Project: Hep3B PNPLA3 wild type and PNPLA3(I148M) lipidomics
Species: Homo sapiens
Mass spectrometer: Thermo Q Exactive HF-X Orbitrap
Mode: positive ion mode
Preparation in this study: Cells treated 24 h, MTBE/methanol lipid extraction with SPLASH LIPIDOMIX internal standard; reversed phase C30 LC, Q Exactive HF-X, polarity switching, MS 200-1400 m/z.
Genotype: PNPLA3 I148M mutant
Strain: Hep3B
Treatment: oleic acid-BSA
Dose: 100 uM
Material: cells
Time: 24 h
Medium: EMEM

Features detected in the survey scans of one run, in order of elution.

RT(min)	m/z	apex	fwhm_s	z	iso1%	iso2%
14.06	745.6550	3.5e6	26	1	38	12
14.06	748.6133	2.6e6	24	1	17	-
14.06	729.6605	1.8e6	27	1	41	-
14.06	1027.9122	9.6e5	28	1	93	-
14.08	707.6050	1.6e6	34	-	-	-
14.08	700.6067	6.1e5	39	-	-	-
14.09	660.5559	1.0e6	7	-	-	-
14.09	944.7031	5.3e5	6	1	36	-
14.11	818.5659	2.9e6	8	1	55	13
14.11	641.5974	1.1e6	15	1	49	-
14.11	665.5113	1.1e6	8	1	49	-
14.11	658.6243	8.4e5	15	1	50	-
14.11	742.5722	5.3e5	24	-	-	-
14.12	655.5653	2.0e6	8	1	46	-
14.12	618.5814	8.4e5	6	1	30	-
14.12	640.5627	7.4e5	6	1	41	-
14.12	527.4344	5.8e5	33	-	-	-
14.12	369.3512	5.6e5	13	-	-	-
14.12	600.5711	5.3e5	7	1	50	-
14.14	703.6257	2.9e6	59	-	-	-
14.14	768.5876	1.8e6	27	1	51	-
14.14	644.4937	9.0e5	89	-	-	-
14.14	1566.1476	7.0e5	7	1	80	57
14.14	739.6034	5.3e5	7	1	40	-
14.15	846.5999	5.3e6	7	1	54	-
14.15	712.5871	4.8e6	7	1	56	21
14.15	686.5726	4.4e6	9	1	46	12
14.15	717.5421	3.5e6	7	1	57	-
14.15	733.5162	1.7e6	5	1	45	19
14.15	860.6137	1.2e6	11	-	-	-
14.15	633.5814	6.8e5	7	1	48	-
14.15	695.5616	6.0e5	7	1	45	-
14.17	772.6205	4.0e6	27	1	47	-
14.17	691.5269	3.9e6	8	1	46	13
14.17	792.5504	3.4e6	8	1	54	-
14.17	629.5498	3.2e6	6	1	47	-
14.17	888.6466	2.3e6	12	1	59	-
14.17	707.4999	2.3e6	8	1	51	15
14.17	683.6081	2.0e6	63	-	-	-
14.17	227.0702	1.5e6	316	-	-	-
14.17	688.5206	8.9e5	75	-	-	-
14.17	866.2009	8.8e5	7	1	57	75
14.17	910.6348	8.0e5	7	1	46	-
14.17	1540.1306	6.5e5	5	1	80	-
14.17	723.5101	6.2e5	69	-	-	-
14.17	1370.8875	5.8e5	6	1	90	46
14.17	814.5325	5.4e5	8	-	-	-
14.18	1120.7712	1.8e6	7	1	62	-
14.18	1353.8617	1.4e6	6	1	72	28
14.18	732.5897	9.2e5	23	1	55	-
14.21	642.5141	1.4e6	12	-	-	-
14.21	758.6057	1.2e6	13	-	-	-
14.23	574.5551	2.0e6	6	1	43	-
14.23	614.5476	1.6e6	6	1	52	-
14.23	1559.1792	7.0e5	8	-	-	-
14.24	796.6204	6.4e6	13	1	47	14
14.24	636.5555	3.0e6	12	1	52	-
14.24	592.5658	1.9e6	7	1	50	-
14.24	661.5596	5.2e5	6	-	-	-
14.26	807.6345	2.8e6	11	1	56	-
14.26	1152.7979	1.2e6	7	1	53	-
14.28	890.6618	3.1e6	13	1	58	19
14.28	848.6152	2.9e6	8	1	45	-
14.28	822.6364	2.3e6	13	-	-	-
14.28	1198.0887	1.2e6	5	-	-	-
14.28	946.5719	9.3e5	6	-	-	-
14.29	610.5395	4.4e6	6	1	41	-
14.29	605.5834	4.3e6	6	1	36	11
14.29	1398.1483	2.9e6	6	1	72	37
14.29	346.3329	1.6e6	5	-	-	-
14.29	626.5140	1.5e6	5	-	-	-
14.29	570.5465	1.3e6	7	1	55	-
14.29	878.5859	1.2e6	6	1	66	-
14.29	1558.1761	8.6e5	12	-	-	-
14.29	788.2189	6.7e5	6	-	-	-
14.30	826.5718	5.3e6	8	1	58	18
14.30	781.6195	3.7e6	10	1	44	-
14.30	667.5267	3.4e6	6	1	31	-
14.30	820.5836	3.4e6	7	1	54	-
14.30	683.5000	1.3e6	6	1	50	-
14.30	1455.1327	1.2e6	6	1	89	-
14.30	363.2887	1.1e6	6	-	-	-
14.30	862.6299	1.1e6	11	-	-	-
14.30	1429.1192	5.9e5	6	1	93	-
14.32	762.6366	1.6e6	15	-	-	-
14.32	339.2889	1.5e6	7	-	-	-
14.32	645.5445	1.4e6	6	-	-	-
14.32	823.6401	1.4e6	20	1	34	-
14.32	299.2575	1.4e6	7	-	-	-
14.32	789.0255	8.6e5	7	-	-	-
14.32	904.6014	7.5e5	5	-	-	-
14.32	603.4954	6.8e5	4	-	-	-
14.32	938.6752	6.3e5	3	-	-	-
14.33	662.5711	7.8e6	7	1	49	16
14.33	788.5294	3.4e6	10	-	-	-
14.33	785.5882	3.2e6	27	-	-	-
14.33	1424.1633	1.4e6	4	1	76	-
14.33	1611.2136	1.1e6	4	-	-	-
14.33	681.5803	1.1e6	5	-	-	-
14.33	598.5402	9.9e5	5	-	-	-
14.33	1579.2323	7.6e5	21	-	-	-
14.33	734.6023	6.6e5	5	-	-	-
14.35	788.6823	6.0e6	14	-	-	-
14.35	852.5874	2.9e6	7	1	47	23
14.35	858.6680	1.3e6	36	-	-	-
14.35	1094.7544	7.8e5	10	-	-	-
14.35	824.1060	6.4e5	7	-	-	-
14.35	800.1069	5.2e5	11	-	-	-
14.36	720.5527	7.6e6	8	1	40	15
14.36	1550.2073	1.4e6	18	1	85	-
14.36	756.6342	1.2e6	6	-	-	-
14.36	203.6594	1.1e6	22	-	-	-
14.36	203.9051	8.6e5	12	-	-	-
14.36	1637.2250	7.2e5	7	-	-	-
14.36	579.5342	6.7e5	8	-	-	-
14.36	203.9098	6.3e5	11	-	-	-
14.36	819.6452	6.1e5	6	-	-	-
14.38	1577.2289	3.8e6	23	1	64	-
14.38	214.3921	2.1e6	8	-	-	-
14.38	788.7505	1.1e6	10	-	-	-
14.38	1583.1745	8.7e5	14	-	-	-
14.38	1596.1852	7.4e5	6	-	-	-
14.39	794.5664	7.1e6	9	1	42	-
14.39	1586.2078	6.0e6	7	1	87	48
14.39	1544.1614	5.5e6	5	1	87	47
14.39	1602.2402	5.2e6	17	1	101	54
14.39	814.5407	3.9e6	7	1	52	-
14.39	1628.2551	3.0e6	8	1	73	-
14.41	821.4714	2.7e6	14	-	-	-
14.41	807.8744	2.7e6	13	-	-	-
14.41	834.6525	1.9e6	11	-	-	-
14.41	822.4854	1.4e6	12	-	-	-
14.41	766.3435	1.4e6	8	-	-	-
14.41	778.9016	1.3e6	7	-	-	-
14.41	302.7934	9.4e5	17	-	-	-
14.42	789.7040	2.9e6	28	-	-	-
14.42	815.7036	2.5e6	9	-	-	-
14.42	808.8674	1.3e6	13	-	-	-
14.42	789.0117	1.1e6	10	-	-	-
14.42	203.6540	1.1e6	19	-	-	-
14.42	1582.1738	1.1e6	18	-	-	-
14.42	1610.2023	9.9e5	13	-	-	-
14.42	810.5341	6.8e5	5	-	-	-
14.42	200.3642	5.9e5	5	-	-	-
14.43	1605.2498	1.2e6	14	-	-	-
14.43	624.5552	1.2e6	9	-	-	-
14.43	787.5658	8.7e5	11	-	-	-
14.45	808.6656	1.1e6	6	-	-	-
14.46	1508.1600	2.0e6	8	1	71	55
14.46	783.1709	1.6e6	15	-	-	-
14.46	830.5207	1.1e6	7	-	-	-
14.48	1576.2249	4.1e6	25	-	-	-
14.48	795.1319	2.9e6	17	-	-	-
14.48	752.5675	2.8e6	7	-	-	-
14.48	740.6427	2.6e6	7	-	-	-
14.48	1514.1133	1.9e6	7	1	128	66
14.48	796.1464	1.5e6	17	-	-	-
14.48	741.6333	1.4e6	6	-	-	-
14.48	753.5822	1.4e6	7	-	-	-
14.48	784.5213	1.0e6	11	-	-	-
14.48	746.1924	1.0e6	6	-	-	-
14.49	792.6269	3.3e6	27	-	-	-
14.49	214.3884	2.1e6	18	-	-	-
14.49	1590.1655	1.1e6	8	1	117	91
14.51	1337.8661	6.2e6	7	1	77	33
14.51	782.1780	3.1e6	15	-	-	-
14.51	1556.1606	2.0e6	8	1	60	-
14.51	788.2045	9.8e5	19	1	70	-
14.52	784.5839	6.1e6	14	-	-	-
14.52	1359.8463	2.6e6	7	1	94	42
14.52	789.5499	1.9e6	18	-	-	-
14.52	659.5967	1.5e6	10	1	44	-
14.52	1568.1610	1.3e6	12	1	128	-
14.52	716.5531	8.9e5	45	-	-	-
14.52	847.6140	7.6e5	11	-	-	-
14.52	814.1945	7.1e5	8	-	-	-
14.54	1354.8925	3.5e6	7	1	80	33
14.54	814.5608	1.8e6	16	-	-	-
14.54	778.5750	1.4e6	9	-	-	-
14.54	759.5747	1.2e6	44	-	-	-
14.54	1600.2121	6.9e5	8	-	-	-
14.55	788.7009	5.7e6	27	-	-	-
14.57	1150.7814	6.0e6	6	1	77	28
14.57	789.6858	3.3e6	21	-	-	-
14.57	846.6115	2.1e6	18	-	-	-
14.57	828.5744	9.4e5	15	-	-	-
14.57	781.6196	8.3e5	13	-	-	-
14.57	759.6760	7.4e5	6	-	-	-
14.57	813.1156	7.0e5	12	-	-	-
14.57	703.5734	6.5e5	50	-	-	-
14.57	786.5592	5.3e5	7	-	-	-
14.58	788.4803	1.2e6	12	-	-	-
14.58	872.5667	6.5e5	18	-	-	-
14.60	848.6156	1.6e6	7	1	69	-
14.60	788.7501	1.3e6	7	-	-	-
14.60	1598.2032	8.9e5	6	-	-	-
14.60	772.6189	8.1e5	11	-	-	-
14.60	824.1066	8.1e5	4	-	-	-
14.60	567.5729	6.9e5	8	-	-	-
14.60	904.6010	6.5e5	13	-	-	-
14.61	832.6539	2.4e6	20	-	-	-
14.61	827.5746	2.2e6	17	-	-	-
14.61	811.0991	1.0e6	11	-	-	-
14.63	795.5700	6.1e5	8	-	-	-
14.64	818.5904	4.1e6	26	1	57	-
14.64	766.5722	1.4e6	6	1	31	-
14.64	800.1070	7.4e5	16	-	-	-
14.64	859.6708	6.9e5	18	-	-	-
14.64	794.6219	6.0e5	12	-	-	-
14.66	878.5859	1.3e6	14	1	69	-
14.66	859.2500	7.1e5	14	1	74	60
14.66	827.6326	5.9e5	13	-	-	-
14.67	565.5661	5.9e6	20	1	37	-
14.67	662.5714	2.4e6	10	1	44	-
14.67	808.5831	2.0e6	37	-	-	-
14.67	1455.1331	5.8e5	9	-	-	-
14.67	854.5900	5.7e5	17	-	-	-
14.69	833.6515	3.6e6	19	-	-	-
14.69	1120.7696	7.2e5	5	1	78	-
14.69	986.8851	6.9e5	128	-	-	-
14.69	891.6653	6.0e5	16	-	-	-
14.69	656.5687	5.5e5	6	-	-	-
14.70	807.6348	2.8e6	14	1	48	-
14.70	946.5710	7.7e5	21	-	-	-
14.70	1585.1958	6.1e5	8	-	-	-
14.70	782.6517	5.7e5	5	-	-	-
14.72	655.5650	7.1e5	10	-	-	-
14.72	636.5547	5.2e5	7	-	-	-
14.73	782.5667	1.9e6	35	1	54	-
14.73	667.5267	1.0e6	12	1	57	-
14.73	788.4552	5.8e5	6	-	-	-
14.73	683.4994	5.5e5	10	-	-	-
14.74	1311.8510	4.8e6	6	1	79	35
14.74	1328.8772	2.9e6	6	1	60	32
14.74	709.5169	2.3e6	6	1	57	20
14.74	1333.8318	2.1e6	7	1	81	37
14.74	902.8168	1.4e6	5	-	-	-
14.74	753.6123	9.5e5	69	-	-	-
14.74	733.5155	7.1e5	5	1	50	-
14.76	838.6287	5.2e6	24	1	43	-
14.76	693.5428	4.1e6	6	1	49	-
14.76	712.5868	2.5e6	7	1	59	-
14.76	671.5607	1.7e6	6	1	43	-
14.76	717.5435	1.3e6	6	1	57	-
14.76	1481.1494	1.1e6	6	1	84	50
14.76	339.2891	9.3e5	7	-	-	-
14.76	862.6285	9.3e5	13	-	-	-
14.76	389.3047	5.5e5	6	-	-	-
14.76	562.5560	5.2e5	8	-	-	-
14.78	735.5714	1.3e6	35	1	32	-
14.78	1124.7656	7.3e5	6	1	67	-
14.79	600.4677	1.2e6	396	-	-	-
14.79	988.7298	7.5e5	7	-	-	-
14.81	809.5872	1.2e6	35	-	-	-
14.84	686.5727	4.2e6	6	1	52	-
14.84	746.6564	1.9e6	24	-	-	-
14.84	341.3047	5.4e5	15	-	-	-
14.85	841.6504	4.4e6	24	1	33	-
14.85	691.5270	3.0e6	7	1	62	-
14.85	707.4990	1.7e6	8	1	52	-
14.88	1028.9163	8.1e5	24	-	-	-
14.88	617.5113	5.6e5	5	-	-	-
14.88	659.5122	5.3e5	31	-	-	-
14.88	739.5729	5.3e5	31	-	-	-
14.90	1005.8559	1.3e6	24	-	-	-
14.91	1175.8126	1.1e6	6	1	60	-
14.91	780.5898	1.0e6	8	1	60	-
14.93	1027.9123	1.0e6	28	-	-	-
14.93	734.6050	7.1e5	25	-	-	-
14.94	1156.7687	6.2e6	8	1	61	25
14.94	723.6013	4.0e6	25	1	48	13
14.94	630.6177	2.6e6	6	1	47	-
14.94	1116.7762	2.0e6	6	1	62	22
14.94	707.6050	1.7e6	27	1	55	17
14.94	831.6941	1.6e6	16	1	55	19
14.94	1006.8600	9.0e5	26	1	39	-
14.94	648.6273	8.1e5	6	1	48	-
14.96	693.5425	7.2e6	6	1	42	10
14.96	761.6502	2.7e6	18	-	-	-
14.96	709.5168	2.7e6	6	1	48	14
14.96	729.6604	1.9e6	27	1	47	-
14.96	671.5606	1.6e6	7	1	48	-
14.96	902.8173	1.2e6	4	1	67	46
14.96	777.6194	9.8e5	24	1	29	-
14.96	672.5255	8.4e5	216	1	42	-
14.96	876.8010	8.2e5	4	1	44	-
14.97	725.6866	7.2e5	24	1	54	-
14.99	1391.1155	7.3e5	4	1	50	-
15.00	745.6556	3.5e6	28	-	-	-
15.00	828.6914	5.3e5	7	-	-	-
15.02	697.5761	4.7e6	7	1	57	-
15.02	741.6132	3.1e6	5	1	47	9
15.02	415.3201	1.7e6	7	1	27	-
15.02	1416.1269	1.3e6	5	1	105	47
15.02	679.5680	8.2e5	7	1	48	-
15.03	821.6506	1.5e6	11	-	-	-
15.03	762.6550	1.2e6	17	1	25	-
15.03	271.1513	6.4e5	27	-	-	-
15.05	1314.0788	1.1e6	6	1	103	57
15.05	1484.9188	5.4e5	7	1	71	-
15.06	1359.8483	5.2e5	6	1	66	-
15.08	822.6355	2.2e6	17	1	49	-
15.08	1337.8668	1.6e6	7	1	72	54
15.09	804.5899	6.5e6	8	1	58	24
15.09	1186.0179	3.7e6	5	1	89	36
15.09	1354.8935	9.1e5	7	1	72	42
15.09	826.6771	5.6e5	6	1	49	-
15.11	591.4954	3.2e6	6	1	43	-
15.11	1150.7846	1.5e6	6	1	59	39
15.11	1228.0066	1.2e6	6	1	81	43
15.11	607.4695	7.6e5	5	1	46	-
15.11	829.6838	7.0e5	11	1	53	-
15.11	848.6131	5.9e5	5	1	64	-
15.11	650.5715	5.3e5	5	-	-	-
15.11	330.2636	5.2e5	42	-	-	-
15.13	586.5399	3.1e6	5	1	40	11
15.13	551.5028	1.8e6	6	1	47	-
15.13	1181.0622	1.2e6	5	1	70	43
15.13	764.6398	7.2e5	11	1	55	-
15.14	1207.0775	7.6e6	5	1	86	35
15.14	595.5293	3.1e6	6	1	46	-
15.14	1160.8017	1.3e6	9	1	85	-
15.14	679.4813	1.1e6	6	-	-	-
15.14	1149.7980	6.2e5	5	-	-	-
15.16	1125.7978	6.2e6	7	1	72	27
15.16	688.5867	5.0e6	6	1	44	11
15.16	1130.7529	2.8e6	8	1	74	36
15.16	1090.7598	2.1e6	7	1	47	26
15.16	604.6002	1.9e6	7	1	47	-
15.16	540.4468	1.4e6	299	-	-	-
15.16	512.4156	1.2e6	215	-	-	-
15.16	367.3204	1.2e6	8	-	-	-
15.16	688.5204	8.3e5	102	-	-	-
15.16	671.5600	7.3e5	5	-	-	-
15.16	676.5867	6.4e5	9	-	-	-
15.16	622.6122	5.7e5	5	-	-	-
15.16	776.5737	5.2e5	12	-	-	-
15.17	680.4804	2.0e6	13	1	39	-
15.17	556.4416	1.3e6	307	-	-	-
15.17	1254.0228	1.0e6	7	1	89	52
15.18	633.8788	1.1e6	7	-	-	-
15.18	756.5891	1.0e6	11	1	42	-
15.18	703.6542	6.2e5	57	-	-	-
15.18	408.3680	5.9e5	19	-	-	-
15.20	265.2523	2.6e6	8	1	18	-
15.20	614.4835	2.0e6	292	-	-	-
15.20	718.6457	1.4e6	77	-	-	-
15.20	214.3850	9.5e5	15	-	-	-
15.20	723.5109	8.9e5	14	1	48	-
15.20	341.1236	6.1e5	10	-	-	-
15.20	337.4690	5.4e5	6	-	-	-
15.22	663.4530	4.2e6	14	1	49	-
15.22	247.2416	9.9e5	7	-	-	-
15.22	214.3893	9.0e5	8	-	-	-
15.22	638.2783	6.7e5	7	-	-	-
15.22	1248.0911	5.9e5	5	1	111	-
15.22	637.6236	5.5e5	40	-	-	-
15.23	705.4967	2.3e6	8	1	45	-
15.23	643.3154	1.1e6	7	-	-	-
15.23	644.4944	9.9e5	262	-	-	-
15.23	694.5974	8.8e5	10	-	-	-
15.23	246.2426	5.3e5	56	-	-	-
15.23	1001.9058	5.2e5	62	-	-	-
15.25	1280.0385	2.1e6	8	1	98	57
15.25	711.5133	1.4e6	8	1	52	-
15.25	689.5208	9.7e5	7	-	-	-
15.25	269.2262	6.4e5	5	-	-	-
15.25	773.4844	5.5e5	6	-	-	-
15.26	646.5484	3.2e6	5	1	27	-
15.26	972.7332	2.8e6	5	1	51	-
15.26	361.2734	2.4e6	5	1	31	-
15.26	1283.1108	2.3e6	5	1	91	34
15.26	704.5567	1.2e6	7	1	51	-
15.26	850.6307	1.1e6	9	1	64	-
15.26	287.2365	1.1e6	5	-	-	-
15.26	627.5323	1.0e6	5	-	-	-
15.26	527.4344	7.3e5	78	-	-	-
15.26	369.3512	6.5e5	42	-	-	-
15.26	713.6554	5.8e5	46	-	-	-
15.28	1288.0643	3.7e6	5	1	98	49
15.28	537.5351	1.2e6	62	-	-	-
15.28	663.6390	5.8e5	33	-	-	-
15.28	619.5656	5.5e5	9	-	-	-
15.29	730.5739	6.4e6	7	1	45	8
15.29	683.5006	5.0e6	6	1	47	14
15.29	552.5713	2.8e6	6	1	45	-
15.29	274.2738	2.6e6	61	-	-	-
15.29	846.6374	2.0e6	21	1	60	-
15.29	836.6153	1.4e6	10	-	-	-
15.29	775.6598	1.3e6	18	-	-	-
15.29	311.2576	6.7e5	8	-	-	-
15.29	988.7299	5.6e5	6	-	-	-
15.31	825.6870	1.4e6	19	-	-	-
15.31	826.6845	1.2e6	10	1	35	-
15.31	668.6167	1.2e6	60	-	-	-
15.31	807.6068	6.6e5	18	-	-	-
15.31	463.4478	5.3e5	5	-	-	-
15.32	828.6471	2.6e6	20	1	54	14
15.32	782.5663	1.2e6	11	-	-	-
15.32	352.2455	7.5e5	58	-	-	-
